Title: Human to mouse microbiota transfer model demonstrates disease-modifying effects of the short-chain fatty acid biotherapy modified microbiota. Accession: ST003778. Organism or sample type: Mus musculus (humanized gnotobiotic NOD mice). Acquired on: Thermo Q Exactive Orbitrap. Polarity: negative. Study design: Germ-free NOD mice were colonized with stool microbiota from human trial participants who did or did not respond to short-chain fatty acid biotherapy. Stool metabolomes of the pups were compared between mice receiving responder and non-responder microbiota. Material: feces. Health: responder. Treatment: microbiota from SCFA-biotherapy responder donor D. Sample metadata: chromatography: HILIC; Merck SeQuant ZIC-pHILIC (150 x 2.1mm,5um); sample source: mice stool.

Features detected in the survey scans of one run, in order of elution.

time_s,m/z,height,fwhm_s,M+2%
860,428.167,3.8e5,16,-
860,932.290,2.9e5,13,-
861,487.305,2.5e6,41,-
861,196.054,8.7e5,31,-
861,250.039,8.5e5,15,-
861,489.303,8.2e5,37,-
861,275.054,6.1e5,19,-
861,250.093,4.5e5,37,-
861,715.471,2.8e5,29,-
862,329.103,2.3e6,23,-
862,320.044,6.9e5,26,-
863,160.842,1.2e6,5,-
863,162.839,1.1e6,6,-
863,134.895,1.1e6,5,-
863,201.802,9.5e5,5,-
863,293.099,8.3e5,19,-
863,157.014,6.9e5,20,-
863,193.815,5.3e5,6,-
863,131.046,5.1e5,16,-
863,136.892,4.5e5,13,-
863,164.836,4.0e5,8,-
863,210.040,3.3e5,58,-
864,289.069,7.4e5,15,-
864,188.039,4.2e5,12,-
865,170.046,6.0e5,24,-
865,236.078,5.8e5,17,-
865,182.057,5.7e5,15,-
865,285.112,5.0e5,18,-
865,304.117,4.9e5,34,-
865,401.129,4.3e5,37,-
865,174.077,3.8e5,40,-
865,164.048,3.3e5,26,-
865,284.105,2.8e5,18,-
865,197.055,2.8e5,26,-
866,144.067,1.5e6,22,-
866,230.067,1.2e6,49,-
866,255.051,7.0e5,52,-
866,285.085,6.1e5,15,-
866,373.209,4.0e5,30,-
866,145.051,3.8e5,69,-
